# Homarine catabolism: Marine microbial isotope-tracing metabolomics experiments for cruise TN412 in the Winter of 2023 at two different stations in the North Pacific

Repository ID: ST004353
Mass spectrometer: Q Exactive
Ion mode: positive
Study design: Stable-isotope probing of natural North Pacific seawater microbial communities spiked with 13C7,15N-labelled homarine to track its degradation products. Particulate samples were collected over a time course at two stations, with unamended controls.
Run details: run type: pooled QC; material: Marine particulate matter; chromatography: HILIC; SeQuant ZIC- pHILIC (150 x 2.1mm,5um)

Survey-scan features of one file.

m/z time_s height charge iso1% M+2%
105.044 565 3.3e4 - - -
186.113 565 2.8e4 - - -
547.073 565 2.7e4 - - -
316.188 565 2.6e4 - - -
132.102 565 2.6e4 - - -
138.066 565 2.4e4 - - -
312.041 566 1.6e5 - - -
198.124 566 1.5e5 - - -
209.142 566 1.4e5 - - -
335.986 566 1.2e5 - - -
439.891 566 6.6e4 - - -
399.109 566 6.6e4 - - -
437.894 566 3.6e4 - - -
208.118 566 3.5e4 - - -
168.066 566 3.4e4 - - -
282.030 566 3.1e4 - - -
549.071 566 2.8e4 - - -
541.800 566 2.7e4 - - -
151.097 566 2.4e4 - - -
337.983 567 1.2e5 - - -
441.889 567 4.4e4 - - -
543.798 567 3.8e4 - - -
208.139 567 3.0e4 - - -
162.076 568 4.6e4 - - -
228.804 568 3.5e4 - - -
129.077 568 2.6e4 - - -
140.871 568 2.5e4 - - -
167.922 569 4.8e4 - - -
330.712 569 3.8e4 - - -
220.118 569 2.9e4 - - -
60.058 569 2.7e4 - - -
142.869 569 2.7e4 - - -
215.088 570 3.7e4 - - -
112.421 571 3.1e4 - - -
257.267 571 3.1e4 - - -
356.067 572 3.8e4 - - -
126.053 572 3.3e4 - - -
189.123 572 2.5e4 - - -
156.079 572 2.3e4 - - -
146.081 573 1.1e5 - - -
240.109 573 6.0e4 - - -
516.704 573 2.9e4 - - -
320.801 573 2.3e4 - - -
340.349 574 2.6e4 - - -
136.062 574 2.3e4 - - -
178.107 575 8.3e4 - - -
223.064 575 4.4e4 - - -
414.120 575 4.1e4 - - -
189.098 575 4.0e4 - - -
109.076 575 3.8e4 - - -
138.078 575 2.8e4 - - -
128.071 575 2.5e4 - - -
112.200 575 2.3e4 - - -
314.886 576 2.9e4 - - -
182.068 576 2.9e4 - - -
107.085 576 2.5e4 - - -
511.749 577 5.3e4 - - -
510.790 577 4.0e4 - - -
149.117 577 2.8e4 - - -
515.745 577 2.8e4 - - -
121.051 577 2.8e4 - - -
170.129 577 2.5e4 - - -
127.050 578 5.7e4 - - -
192.123 578 3.8e4 - - -
442.192 579 5.2e4 - - -
112.062 579 4.8e4 - - -
143.040 579 3.4e4 - - -
72.045 579 2.6e4 - - -
172.072 579 2.4e4 - - -
605.745 580 1.1e5 - - -
116.985 580 1.1e5 - - -
114.987 580 1.0e5 - - -
603.746 580 9.7e4 - - -
170.118 580 9.1e4 - - -
312.888 580 7.9e4 - - -
610.699 580 4.6e4 - - -
509.751 580 3.8e4 - - -
308.892 580 3.3e4 - - -
105.045 580 2.9e4 - - -
607.742 581 8.3e4 - - -
81.045 581 8.0e4 - - -
317.844 581 4.9e4 - - -
96.056 581 3.8e4 - - -
69.045 581 2.6e4 - - -
84.045 581 2.2e4 - - -
158.118 582 1.4e5 - - -
506.794 582 7.7e4 - - -
175.058 582 5.6e4 - - -
93.045 582 5.0e4 - - -
513.747 582 4.9e4 - - -
60.058 582 3.7e4 - - -
601.748 582 3.5e4 - - -
97.065 582 2.3e4 - - -
100.076 583 1.7e5 - - -
508.792 583 8.3e4 - - -
207.069 583 8.0e4 - - -
315.846 583 4.3e4 - - -
121.088 583 4.0e4 - - -
504.796 583 3.8e4 - - -
409.841 583 3.0e4 - - -
366.052 584 1.8e5 - - -
194.118 584 1.3e5 - - -
121.081 584 4.8e4 - - -
612.698 584 3.6e4 - - -
436.144 584 3.3e4 - - -
95.019 584 2.9e4 - - -
114.055 584 2.3e4 - - -
117.068 585 5.1e4 - - -
608.701 585 4.7e4 - - -
75.076 585 3.4e4 - - -
198.113 585 2.3e4 - - -
121.040 586 1.0e5 - - -
222.113 586 3.9e4 - - -
265.177 586 3.1e4 - - -
411.109 586 2.4e4 - - -
310.890 587 8.1e4 - - -
284.099 587 6.9e4 - - -
97.017 587 4.4e4 - - -
424.104 587 3.0e4 - - -
609.740 587 2.8e4 - - -
225.079 588 5.2e4 - - -
131.118 588 2.5e4 - - -
153.091 588 2.2e4 - - -
156.102 588 3.0e4 - - -
615.655 588 2.8e4 - - -
365.207 588 2.2e4 - - -
121.940 589 3.0e4 - - -
119.942 589 2.9e4 - - -
298.150 589 2.5e4 - - -
141.091 589 2.3e4 - - -
414.796 589 2.3e4 - - -
165.924 590 4.2e4 - - -
187.108 590 2.7e4 - - -
320.801 590 2.4e4 - - -
518.703 590 2.3e4 - - -
322.799 591 3.0e4 - - -
167.107 591 2.9e4 - - -
141.114 591 2.9e4 - - -
67.042 591 2.5e4 - - -
123.067 591 2.4e4 - - -
198.089 592 7.9e4 - - -
112.421 592 2.7e4 - - -
234.134 593 3.5e4 - - -
132.102 594 1.6e5 - - -
416.178 594 1.1e5 1 21 -
186.113 594 4.6e4 - - -
167.922 594 4.4e4 - - -
188.140 594 2.4e4 - - -
224.128 594 2.3e4 - - -
154.073 595 1.8e5 - - -
144.102 595 1.7e5 - - -
312.041 595 1.6e5 - - -
335.986 595 1.2e5 - - -
179.074 595 7.8e4 - - -
313.997 595 6.3e4 - - -
178.108 595 5.9e4 - - -
228.804 595 4.9e4 - - -
120.066 595 4.6e4 - - -
332.710 595 3.9e4 - - -
330.712 595 3.8e4 - - -
441.889 595 3.8e4 - - -
164.137 595 2.9e4 - - -
261.145 595 2.7e4 - - -
355.368 595 2.6e4 - - -
340.349 595 2.4e4 - - -
170.027 595 2.4e4 - - -
170.129 595 2.4e4 - - -
186.186 595 2.3e4 - - -
152.071 596 2.1e5 - - -
313.144 596 4.9e4 - - -
142.869 596 3.3e4 - - -
142.123 596 2.4e4 - - -
337.983 597 1.4e5 - - -
549.070 597 2.8e4 - - -
399.109 598 7.8e4 - - -
383.400 598 5.2e4 - - -
543.797 598 3.3e4 - - -
437.894 598 3.3e4 - - -
112.051 598 2.9e4 - - -
140.871 598 2.7e4 - - -
541.799 598 2.7e4 - - -
177.058 598 2.5e4 - - -
439.892 599 7.4e4 - - -
423.183 599 3.1e4 - - -
105.068 599 2.2e4 - - -
97.992 600 1.5e5 - - -
236.073 600 9.9e4 - - -
109.082 600 8.5e4 - - -
261.121 600 7.6e4 - - -
547.074 600 3.3e4 - - -
166.888 600 2.5e4 - - -
294.952 601 1.9e5 - - -
438.160 601 1.8e5 1 20 -
193.095 601 8.0e4 - - -
198.113 601 2.4e4 - - -
128.082 601 2.3e4 - - -
318.028 601 2.2e4 - - -
316.188 601 2.2e4 - - -
182.094 601 1.4e5 - - -
235.081 601 1.2e5 - - -
